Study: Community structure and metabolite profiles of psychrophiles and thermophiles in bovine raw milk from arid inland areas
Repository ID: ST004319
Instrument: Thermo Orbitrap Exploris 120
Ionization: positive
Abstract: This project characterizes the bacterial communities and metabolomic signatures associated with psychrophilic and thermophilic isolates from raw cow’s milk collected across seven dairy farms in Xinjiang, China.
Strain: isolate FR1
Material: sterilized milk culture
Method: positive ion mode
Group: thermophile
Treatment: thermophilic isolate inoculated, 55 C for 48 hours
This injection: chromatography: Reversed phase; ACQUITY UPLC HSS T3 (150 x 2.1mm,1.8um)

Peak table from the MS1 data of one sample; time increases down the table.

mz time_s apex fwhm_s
185.1154 267 1.5e5 3
219.1387 267 1.6e5 6
596.3804 267 1.1e5 3
501.3454 268 4.8e5 2
532.3710 268 2.9e5 4
458.2976 268 1.1e5 5
384.9955 268 1.8e5 3
283.1162 268 1.2e5 2
265.1421 268 1.0e5 2
720.4549 269 1.6e5 2
261.1341 269 1.5e5 2
576.3973 269 2.6e5 4
257.1407 269 1.7e5 2
198.1496 269 1.5e5 2
502.3244 269 1.0e5 5
118.0866 269 6.9e5 7
371.0161 269 2.7e5 3
118.0866 270 7.5e5 2
620.4236 270 2.0e5 4
281.1869 270 1.3e5 2
664.4503 271 1.6e5 4
546.3504 271 1.0e5 4
708.4764 272 1.1e5 4
332.1750 273 2.6e5 3
243.1575 273 1.1e5 3
447.3331 273 1.4e5 3
309.2283 273 2.7e5 4
331.2102 273 2.3e5 4
901.8250 274 1.0e5 2
284.0954 275 1.5e5 2
266.0846 275 2.1e5 2
777.4588 275 3.5e5 2
252.1967 276 1.1e5 2
183.0786 276 3.8e5 2
414.3077 276 1.9e5 5
207.1248 276 5.2e5 5
502.3603 277 3.4e5 4
458.3340 277 2.9e5 5
295.1890 278 4.6e5 2
507.3154 278 1.0e5 4
546.3866 279 3.2e5 5
590.4129 279 2.8e5 4
480.0996 279 1.4e5 3
402.1805 279 1.7e5 2
407.1359 279 1.6e5 3
243.1574 279 1.5e5 2
367.1432 279 1.5e5 3
304.1401 279 5.6e5 2
326.1221 279 5.1e5 2
219.1750 279 4.8e5 3
196.0610 279 3.0e5 2
332.1747 280 2.0e5 3
346.0713 280 1.6e5 2
634.4393 280 2.4e5 4
678.4654 281 1.9e5 4
515.3243 281 1.1e5 2
290.2700 281 1.2e5 2
722.4914 281 1.5e5 4
335.2705 282 4.4e5 2
405.7762 282 1.0e5 4
423.1389 282 1.1e5 2
178.1232 283 3.4e5 2
286.2385 283 2.1e5 2
252.1583 283 1.5e5 2
436.0735 283 1.4e5 2
436.3023 283 1.2e5 3
212.1652 283 4.8e5 3
112.0183 283 3.2e5 65
230.1758 283 2.5e5 2
414.2890 283 1.3e5 4
222.1132 283 2.0e5 12
242.1759 283 1.8e5 2
458.3156 283 1.2e5 3
407.2458 284 6.3e5 3
302.1971 284 1.6e5 3
408.2444 284 4.8e5 3
201.1603 284 1.9e5 2
390.0907 284 4.9e5 5
408.1009 284 1.9e5 4
676.1996 284 1.3e5 4
424.0732 285 4.8e5 4
670.1436 285 1.0e5 3
674.1378 285 7.4e5 3
391.2856 285 2.8e5 11
325.2496 285 2.1e5 3
187.0653 285 1.8e5 2
451.0613 285 1.2e5 4
987.3714 285 1.1e5 3
447.0668 285 5.4e5 4
423.0656 285 4.0e5 4
697.1275 285 3.9e5 4
404.0677 285 3.7e5 4
322.1328 285 3.5e5 2
431.1172 285 2.7e5 4
643.2087 285 2.6e5 3
451.0857 285 2.2e5 3
659.1732 285 2.0e5 3
340.2316 285 1.4e5 5
999.4433 285 1.2e5 3
382.0390 285 1.6e5 4
